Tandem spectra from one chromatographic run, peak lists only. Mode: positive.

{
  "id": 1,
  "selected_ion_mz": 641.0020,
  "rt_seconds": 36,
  "mzs": [641.0063, 617.9699, 602.0294, 562.0212, 555.1848, 508.1235, 498.0463, 459.5333, 418.1259, 295.0306],
  "intensities": [68.70, 39.40, 100.00, 41.41, 41.41, 38.38, 30.30, 35.35, 35.35, 35.35]
}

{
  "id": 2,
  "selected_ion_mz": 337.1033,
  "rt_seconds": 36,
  "mzs": [337.1052, 319.2655, 296.1283, 293.1583, 263.1067, 240.0157, 235.1181, 191.0714, 155.9957, 120.0796],
  "intensities": [100.00, 7.87, 9.45, 8.14, 8.40, 7.87, 9.71, 10.50, 7.09, 22.84]
}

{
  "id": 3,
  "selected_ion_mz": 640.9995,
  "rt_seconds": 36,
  "mzs": [602.0212, 583.0139, 518.9875, 499.0030, 476.7696, 455.9804, 358.0681, 287.9451, 254.9373, 164.9986],
  "intensities": [100.00, 44.93, 32.21, 27.97, 44.06, 27.97, 27.11, 47.45, 29.66, 27.11]
}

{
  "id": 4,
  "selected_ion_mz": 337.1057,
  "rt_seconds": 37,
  "mzs": [337.1023, 309.0302, 270.9167, 220.7923, 205.0607, 199.0707, 191.0637, 121.0837, 120.0817, 86.0915],
  "intensities": [100.00, 6.57, 6.38, 5.84, 5.47, 5.29, 12.04, 6.20, 27.20, 9.12]
}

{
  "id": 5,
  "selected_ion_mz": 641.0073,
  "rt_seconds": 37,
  "mzs": [641.0012, 557.5182, 545.4389, 459.0077, 415.6624, 402.4911, 317.9983, 291.9583, 279.1012, 186.0759],
  "intensities": [100.00, 19.10, 19.75, 19.75, 17.83, 23.57, 20.39, 20.39, 22.29, 20.39]
}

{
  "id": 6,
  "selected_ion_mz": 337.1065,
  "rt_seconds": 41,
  "mzs": [334.3814, 331.1990, 272.8824, 225.8890, 189.0212, 173.0939, 162.0535, 158.0630, 129.1013, 95.0500],
  "intensities": [68.94, 63.78, 55.16, 58.62, 48.27, 48.27, 55.16, 100.00, 55.16, 51.70]
}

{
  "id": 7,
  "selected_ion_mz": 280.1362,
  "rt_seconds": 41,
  "mzs": [216.0727, 168.0669, 152.0522, 150.0549, 147.0464, 136.0748, 119.0471, 116.0693, 104.0518, 84.0443],
  "intensities": [5.27, 4.90, 5.15, 11.40, 5.27, 100.00, 11.40, 75.98, 5.02, 7.23]
}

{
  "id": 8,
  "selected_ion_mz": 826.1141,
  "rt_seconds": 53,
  "mzs": [644.0018, 623.0361, 622.0308, 541.0041, 475.9973, 472.9890, 267.9462, 205.0980, 188.0714, 146.0578],
  "intensities": [12.46, 17.11, 100.00, 9.80, 7.81, 7.31, 6.81, 45.34, 39.38, 7.48]
}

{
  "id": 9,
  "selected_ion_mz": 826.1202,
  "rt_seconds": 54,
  "mzs": [623.0233, 622.0283, 573.2413, 540.0067, 245.9352, 206.1017, 206.0865, 205.0982, 189.0721, 188.0690],
  "intensities": [17.64, 100.00, 3.97, 9.42, 5.26, 5.17, 4.71, 17.18, 4.06, 31.13]
}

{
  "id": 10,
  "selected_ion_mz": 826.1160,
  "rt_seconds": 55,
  "mzs": [644.0051, 624.0325, 623.0301, 622.0294, 540.0154, 246.9222, 206.1034, 205.0985, 188.0703, 144.0818],
  "intensities": [6.92, 4.06, 14.32, 100.00, 6.38, 4.95, 7.40, 50.83, 25.83, 3.64]
}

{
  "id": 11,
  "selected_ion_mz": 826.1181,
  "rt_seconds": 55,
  "mzs": [644.0090, 623.0315, 622.0297, 540.0045, 206.0978, 205.0976, 203.0553, 189.0765, 188.0695, 146.0567],
  "intensities": [7.81, 13.76, 100.00, 4.27, 4.23, 18.99, 3.22, 2.86, 12.92, 2.98]
}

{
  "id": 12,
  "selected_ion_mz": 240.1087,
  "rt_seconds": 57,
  "mzs": [240.1087, 223.0826, 199.0845, 198.0871, 164.0689, 157.0591, 156.0854, 153.1393, 138.0693, 121.0677],
  "intensities": [100.00, 25.32, 10.70, 26.42, 6.77, 5.90, 6.99, 5.90, 11.35, 5.68]
}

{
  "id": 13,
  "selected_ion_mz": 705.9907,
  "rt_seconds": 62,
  "mzs": [646.0038, 645.0190, 644.0091, 602.0337, 570.5315, 444.9121, 439.9275, 390.0717, 365.0293, 310.9432],
  "intensities": [3.96, 10.23, 100.00, 8.25, 3.96, 6.27, 4.62, 4.62, 4.46, 4.13]
}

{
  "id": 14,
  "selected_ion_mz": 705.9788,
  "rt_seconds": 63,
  "mzs": [705.9777, 645.0159, 644.0109, 602.0175, 461.2006, 365.7056, 313.9850, 289.9354, 123.9957, 82.9460],
  "intensities": [39.94, 17.41, 100.00, 33.81, 7.11, 10.78, 7.35, 9.07, 8.09, 6.86]
}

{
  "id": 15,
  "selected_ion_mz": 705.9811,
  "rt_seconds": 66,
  "mzs": [705.9835, 645.0073, 644.0150, 643.9493, 622.0281, 602.0239, 582.0037, 455.9807, 299.9286, 186.9796],
  "intensities": [25.76, 15.15, 100.00, 11.18, 17.80, 10.42, 9.66, 6.82, 5.87, 7.76]
}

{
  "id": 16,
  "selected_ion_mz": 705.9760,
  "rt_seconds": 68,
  "mzs": [705.9753, 657.9797, 645.0162, 644.0143, 643.9378, 622.0332, 602.0208, 451.0472, 395.0293, 186.1194],
  "intensities": [31.96, 11.08, 28.49, 100.00, 12.02, 12.02, 18.68, 8.86, 13.29, 9.18]
}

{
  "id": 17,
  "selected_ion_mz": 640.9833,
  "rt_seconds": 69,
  "mzs": [622.5849, 602.0204, 582.0153, 535.9681, 393.9664, 376.9246, 286.9412, 263.9505, 242.9308, 189.9619],
  "intensities": [18.72, 100.00, 16.43, 20.55, 12.78, 19.17, 13.70, 14.61, 14.61, 13.24]
}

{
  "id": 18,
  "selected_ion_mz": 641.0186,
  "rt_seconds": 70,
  "mzs": [615.8537, 603.9020, 602.0176, 562.0076, 539.9977, 522.0064, 351.0103, 313.8639, 274.9369, 169.1315],
  "intensities": [29.63, 25.93, 100.00, 39.81, 29.63, 27.78, 25.93, 25.93, 38.89, 23.15]
}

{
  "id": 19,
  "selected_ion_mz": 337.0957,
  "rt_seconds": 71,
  "mzs": [335.2410, 328.8851, 318.1519, 308.8988, 286.9634, 235.1185, 220.1174, 133.0621, 130.0637, 115.0884],
  "intensities": [55.31, 48.92, 53.16, 48.92, 72.34, 76.60, 85.07, 100.00, 89.33, 68.09]
}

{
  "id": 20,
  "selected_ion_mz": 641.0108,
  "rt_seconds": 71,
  "mzs": [602.0256, 582.0175, 540.0029, 518.0108, 455.9769, 405.0252, 393.9812, 329.9493, 265.9274, 261.0013],
  "intensities": [100.00, 25.00, 31.01, 39.00, 24.00, 32.00, 43.02, 24.00, 24.00, 26.00]
}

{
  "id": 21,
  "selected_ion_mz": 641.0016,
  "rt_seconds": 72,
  "mzs": [640.9944, 637.9753, 622.0247, 617.9777, 602.0275, 518.0035, 393.9679, 371.9700, 349.9893, 150.0752],
  "intensities": [75.15, 13.99, 18.65, 15.03, 100.00, 20.20, 17.10, 14.50, 21.24, 14.50]
}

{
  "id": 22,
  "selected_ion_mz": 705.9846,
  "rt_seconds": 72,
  "mzs": [705.9827, 685.9720, 645.0279, 644.0112, 643.9091, 602.0277, 473.0747, 399.8487, 368.4171, 251.9087],
  "intensities": [31.01, 7.35, 25.56, 100.00, 7.18, 18.04, 7.18, 5.43, 5.43, 6.13]
}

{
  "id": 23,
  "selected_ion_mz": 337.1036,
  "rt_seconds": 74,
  "mzs": [337.1044, 335.1140, 331.2260, 313.1926, 289.1212, 223.1124, 176.1316, 114.0912, 112.9219, 99.9834],
  "intensities": [100.00, 8.03, 12.04, 7.71, 10.80, 12.66, 10.49, 9.88, 9.57, 8.33]
}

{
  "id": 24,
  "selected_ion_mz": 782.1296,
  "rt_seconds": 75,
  "mzs": [705.9187, 694.0135, 622.0253, 541.3122, 420.9251, 411.5033, 162.1098, 161.1086, 145.0855, 144.0815],
  "intensities": [5.81, 7.01, 18.63, 5.13, 5.47, 9.40, 13.84, 84.08, 11.45, 100.00]
}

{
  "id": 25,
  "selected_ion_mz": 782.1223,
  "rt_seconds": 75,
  "mzs": [709.1608, 622.3428, 622.0293, 414.8344, 190.9939, 162.1091, 161.1052, 157.0838, 145.0847, 144.0806],
  "intensities": [6.90, 6.49, 37.11, 7.30, 6.90, 7.30, 82.57, 6.90, 7.91, 100.00]
}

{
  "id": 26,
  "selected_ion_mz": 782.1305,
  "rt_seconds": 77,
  "mzs": [759.3738, 709.3338, 623.0375, 622.0309, 476.0041, 470.5188, 470.1650, 161.1048, 145.0828, 144.0811],
  "intensities": [8.70, 11.60, 13.05, 18.36, 9.66, 7.97, 7.73, 64.99, 27.54, 100.00]
}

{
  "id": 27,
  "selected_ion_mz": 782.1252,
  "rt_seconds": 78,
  "mzs": [698.0650, 629.1026, 623.0342, 622.0349, 621.9903, 616.4275, 570.7422, 161.1084, 145.0791, 144.0816],
  "intensities": [9.42, 8.03, 8.59, 24.66, 7.76, 8.31, 9.14, 57.08, 14.40, 100.00]
}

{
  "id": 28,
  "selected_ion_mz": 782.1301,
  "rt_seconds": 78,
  "mzs": [644.9940, 623.0363, 622.0234, 536.1528, 324.9591, 242.9348, 161.1078, 161.0852, 145.0805, 144.0795],
  "intensities": [7.75, 15.50, 45.24, 10.50, 10.50, 8.50, 57.52, 22.50, 8.25, 100.00]
}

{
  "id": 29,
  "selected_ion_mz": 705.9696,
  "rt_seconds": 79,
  "mzs": [705.9786, 696.4255, 685.0564, 677.9618, 646.0114, 645.0056, 644.0107, 624.0949, 622.0273, 602.0361],
  "intensities": [36.47, 7.53, 6.56, 6.18, 5.98, 15.64, 100.00, 6.18, 8.50, 9.84]
}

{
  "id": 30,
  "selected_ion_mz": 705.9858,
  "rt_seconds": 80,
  "mzs": [705.9904, 678.0190, 645.0066, 644.0143, 643.9431, 622.0345, 618.8743, 602.0248, 320.9572, 290.0163],
  "intensities": [37.16, 6.77, 11.09, 100.00, 8.62, 9.03, 8.42, 17.86, 6.16, 6.77]
}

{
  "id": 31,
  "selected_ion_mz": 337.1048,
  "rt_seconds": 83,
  "mzs": [337.1068, 331.2163, 307.1915, 278.9862, 265.7052, 235.0897, 234.9937, 222.9174, 211.9247, 146.0363],
  "intensities": [100.00, 10.48, 11.68, 7.78, 11.38, 9.28, 7.18, 8.08, 10.78, 7.78]
}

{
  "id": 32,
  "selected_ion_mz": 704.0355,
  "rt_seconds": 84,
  "mzs": [645.0118, 644.0120, 622.0474, 613.0468, 604.0137, 602.9446, 602.0184, 575.8473, 271.9428, 83.0218],
  "intensities": [22.36, 100.00, 9.87, 7.24, 10.96, 8.11, 7.46, 7.02, 6.58, 7.68]
}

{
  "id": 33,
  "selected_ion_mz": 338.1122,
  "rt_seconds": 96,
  "mzs": [338.1092, 331.2244, 297.1127, 296.9865, 282.0230, 251.0026, 223.1060, 201.0114, 194.0084, 105.0717],
  "intensities": [100.00, 45.34, 35.99, 32.01, 54.69, 32.01, 33.33, 33.33, 41.33, 41.33]
}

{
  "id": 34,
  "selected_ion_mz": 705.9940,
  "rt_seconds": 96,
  "mzs": [645.0120, 644.0107, 637.6818, 603.0289, 602.0268, 598.3859, 539.9163, 488.9541, 454.0604, 434.4903],
  "intensities": [21.97, 100.00, 10.14, 8.45, 39.16, 7.89, 9.58, 8.45, 7.89, 7.89]
}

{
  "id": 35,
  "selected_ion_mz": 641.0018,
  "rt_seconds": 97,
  "mzs": [640.9973, 603.0134, 602.0234, 601.8022, 582.0107, 455.9819, 393.9832, 374.8324, 301.9574, 269.9973],
  "intensities": [100.00, 14.59, 31.59, 14.59, 22.91, 13.20, 10.77, 11.46, 12.50, 10.77]
}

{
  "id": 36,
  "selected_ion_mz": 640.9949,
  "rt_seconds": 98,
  "mzs": [602.0217, 538.0035, 530.1801, 461.5627, 435.9274, 381.1442, 353.9116, 337.2083, 311.9537, 309.9447],
  "intensities": [100.00, 51.35, 34.22, 32.91, 32.91, 48.69, 31.60, 40.80, 44.76, 32.91]
}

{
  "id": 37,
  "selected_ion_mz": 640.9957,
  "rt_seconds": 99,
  "mzs": [641.0001, 603.0092, 602.0275, 582.0104, 578.4478, 435.9694, 380.0160, 298.9857, 267.9389, 212.9187],
  "intensities": [63.28, 59.86, 100.00, 22.45, 21.09, 21.09, 20.41, 21.09, 35.38, 25.17]
}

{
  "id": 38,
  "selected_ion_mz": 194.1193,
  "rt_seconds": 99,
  "mzs": [194.1174, 179.0544, 159.0429, 146.9400, 136.0524, 135.0417, 108.9621, 98.9865, 91.0542, 75.0240],
  "intensities": [100.00, 5.88, 9.21, 5.63, 12.79, 26.10, 7.16, 6.14, 13.05, 7.16]
}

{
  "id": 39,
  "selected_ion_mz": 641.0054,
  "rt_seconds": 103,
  "mzs": [641.0119, 637.9764, 602.9888, 602.0232, 562.0081, 523.3255, 455.9903, 371.9733, 212.9170, 127.0119],
  "intensities": [100.00, 46.56, 18.63, 96.58, 18.14, 17.65, 16.66, 17.65, 27.44, 16.66]
}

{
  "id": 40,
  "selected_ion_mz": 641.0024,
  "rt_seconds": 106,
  "mzs": [641.0031, 602.0253, 568.2139, 540.7512, 521.9984, 455.9913, 450.9217, 185.9601, 184.9701, 175.0275],
  "intensities": [89.40, 100.00, 18.99, 18.99, 18.43, 20.67, 18.99, 18.43, 16.76, 17.32]
}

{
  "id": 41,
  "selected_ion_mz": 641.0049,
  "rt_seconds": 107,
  "mzs": [641.0071, 637.9647, 602.0350, 562.0079, 539.0861, 439.9681, 328.1582, 302.1215, 234.8998, 214.0723],
  "intensities": [100.00, 11.92, 54.98, 16.92, 13.84, 11.15, 13.84, 11.15, 11.15, 10.38]
}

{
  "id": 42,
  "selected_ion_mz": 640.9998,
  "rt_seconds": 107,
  "mzs": [641.0079, 622.0237, 603.0323, 602.0247, 582.0194, 559.2383, 473.1982, 464.7591, 373.9713, 204.0859],
  "intensities": [60.89, 23.07, 21.15, 100.00, 51.27, 28.20, 26.29, 21.15, 20.51, 29.49]
}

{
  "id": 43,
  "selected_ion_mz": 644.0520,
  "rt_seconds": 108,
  "mzs": [642.0009, 641.5166, 640.9932, 602.0248, 582.0171, 498.0453, 479.0218, 352.0352, 311.9557, 264.8557],
  "intensities": [34.31, 21.18, 52.11, 100.00, 17.37, 13.98, 13.13, 18.21, 11.86, 11.86]
}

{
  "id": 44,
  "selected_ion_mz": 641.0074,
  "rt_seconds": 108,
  "mzs": [641.0011, 603.0112, 602.0236, 562.0114, 539.9951, 422.9982, 306.0956, 250.8101, 225.9899, 127.9904],
  "intensities": [100.00, 15.06, 73.73, 21.62, 22.40, 10.42, 10.81, 10.04, 10.04, 9.27]
}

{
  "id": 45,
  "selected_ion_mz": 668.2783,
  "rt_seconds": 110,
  "mzs": [641.0057, 622.0210, 546.2263, 523.2189, 522.2139, 422.1761, 331.9550, 329.9544, 302.1187, 301.1481],
  "intensities": [12.61, 100.00, 10.36, 12.89, 29.69, 11.77, 17.09, 10.08, 13.44, 13.44]
}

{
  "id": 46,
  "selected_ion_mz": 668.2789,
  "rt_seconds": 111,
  "mzs": [668.2805, 623.0267, 622.0271, 575.6647, 522.2166, 477.9949, 393.9757, 360.2057, 329.1482, 319.1396],
  "intensities": [14.65, 13.87, 100.00, 6.74, 27.37, 9.63, 8.28, 8.28, 6.93, 14.83]
}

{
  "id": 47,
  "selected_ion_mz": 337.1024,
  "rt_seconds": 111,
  "mzs": [337.1042, 311.9966, 269.0270, 245.8934, 240.9514, 193.0313, 189.1030, 177.0426, 130.0688, 127.0409],
  "intensities": [100.00, 7.64, 8.60, 6.69, 8.92, 9.23, 7.32, 13.70, 12.74, 7.32]
}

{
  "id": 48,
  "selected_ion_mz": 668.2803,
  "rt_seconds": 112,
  "mzs": [622.0286, 621.9769, 576.8441, 558.0151, 556.2734, 536.0216, 522.2325, 471.6695, 319.1383, 126.0546],
  "intensities": [100.00, 20.59, 9.31, 11.03, 9.07, 9.31, 10.05, 8.58, 18.38, 18.14]
}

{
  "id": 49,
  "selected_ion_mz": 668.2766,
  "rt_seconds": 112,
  "mzs": [624.0158, 623.0317, 622.0287, 621.9028, 593.7034, 522.2218, 319.1410, 302.1050, 245.9347, 204.0864],
  "intensities": [8.11, 11.40, 100.00, 8.77, 7.89, 14.04, 19.96, 9.21, 9.21, 10.09]
}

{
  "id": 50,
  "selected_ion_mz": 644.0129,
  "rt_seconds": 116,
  "mzs": [644.0090, 641.9882, 641.4996, 641.0011, 602.8723, 602.0204, 424.9806, 364.9239, 254.9250, 247.9319],
  "intensities": [100.00, 2.79, 5.58, 18.84, 2.05, 13.66, 2.05, 2.39, 2.45, 2.62]
}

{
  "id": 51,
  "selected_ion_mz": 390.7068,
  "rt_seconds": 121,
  "mzs": [360.0037, 349.0061, 313.2163, 308.1577, 301.0814, 276.1047, 257.1141, 246.9351, 200.1399, 194.0276],
  "intensities": [49.46, 35.47, 58.06, 38.72, 48.39, 33.33, 32.25, 36.55, 100.00, 33.33]
}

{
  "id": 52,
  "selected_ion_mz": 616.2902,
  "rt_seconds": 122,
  "mzs": [540.0044, 475.9929, 413.9773, 393.9729, 309.9534, 274.9322, 247.9312, 245.9382, 243.9400, 229.9210],
  "intensities": [100.00, 71.19, 53.86, 68.26, 54.39, 57.62, 59.72, 96.00, 60.25, 58.64]
}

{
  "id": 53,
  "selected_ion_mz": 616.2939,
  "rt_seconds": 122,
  "mzs": [540.0110, 475.9900, 393.9736, 331.9522, 274.9330, 269.9384, 247.9316, 246.9218, 245.9361, 243.9411],
  "intensities": [81.01, 71.48, 74.85, 98.14, 69.34, 73.63, 83.11, 100.00, 83.74, 79.74]
}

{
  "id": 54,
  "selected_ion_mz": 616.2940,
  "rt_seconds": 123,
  "mzs": [616.2928, 540.0056, 475.9960, 331.9550, 287.9477, 267.9401, 247.9317, 246.9193, 245.9383, 243.9444],
  "intensities": [50.00, 65.58, 46.24, 52.49, 37.82, 41.41, 59.67, 54.83, 100.00, 37.65]
}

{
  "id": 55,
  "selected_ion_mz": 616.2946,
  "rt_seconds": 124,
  "mzs": [558.0099, 455.9884, 413.9758, 331.9558, 289.9453, 269.9385, 247.9305, 246.9223, 245.9363, 212.9160],
  "intensities": [51.32, 39.28, 52.69, 41.48, 46.90, 52.29, 55.91, 57.52, 100.00, 54.69]
}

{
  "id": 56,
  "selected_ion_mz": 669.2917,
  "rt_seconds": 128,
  "mzs": [669.2841, 623.0456, 622.0308, 621.9756, 582.4996, 514.1040, 418.1552, 393.0785, 319.6969, 248.1074],
  "intensities": [20.73, 16.53, 100.00, 13.44, 10.08, 9.52, 9.24, 9.24, 9.52, 9.52]
}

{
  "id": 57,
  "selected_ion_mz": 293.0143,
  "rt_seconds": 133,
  "mzs": [293.0166, 291.1263, 266.0538, 241.0902, 223.0250, 158.9951, 156.0106, 147.1141, 86.0950, 82.0650],
  "intensities": [100.00, 5.91, 7.95, 5.91, 6.14, 5.45, 8.41, 5.45, 10.46, 5.68]
}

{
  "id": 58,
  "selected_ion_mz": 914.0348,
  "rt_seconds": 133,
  "mzs": [644.0175, 500.0605, 432.0125, 317.0202, 311.0189, 295.0110, 294.0447, 294.0191, 293.0141, 93.0575],
  "intensities": [10.06, 5.61, 5.61, 7.26, 13.04, 6.76, 6.76, 8.75, 100.00, 5.78]
}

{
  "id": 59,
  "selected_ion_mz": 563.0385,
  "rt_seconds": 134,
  "mzs": [531.1967, 344.9995, 313.0175, 311.0237, 295.0160, 294.0173, 293.0130, 269.2433, 204.0810, 156.0129],
  "intensities": [2.75, 3.12, 3.41, 9.27, 12.76, 14.03, 100.00, 2.52, 2.52, 5.64]
}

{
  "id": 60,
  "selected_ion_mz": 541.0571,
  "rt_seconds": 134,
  "mzs": [530.1532, 474.4950, 337.1245, 273.0269, 272.0349, 271.0314, 156.0104, 138.0593, 92.0508, 82.0536],
  "intensities": [4.43, 4.15, 4.29, 10.38, 6.09, 100.00, 41.36, 5.12, 4.15, 3.87]
}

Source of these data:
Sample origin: Homo sapiens
Mass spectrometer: impact
Preparation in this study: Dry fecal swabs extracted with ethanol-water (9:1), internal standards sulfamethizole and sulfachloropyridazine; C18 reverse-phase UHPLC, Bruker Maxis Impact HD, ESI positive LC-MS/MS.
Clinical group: healthy
Time: day 18
Extract: ethanol-water (9:1)
Material: feces
Method: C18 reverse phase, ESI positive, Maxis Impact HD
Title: Malawi Legume Study
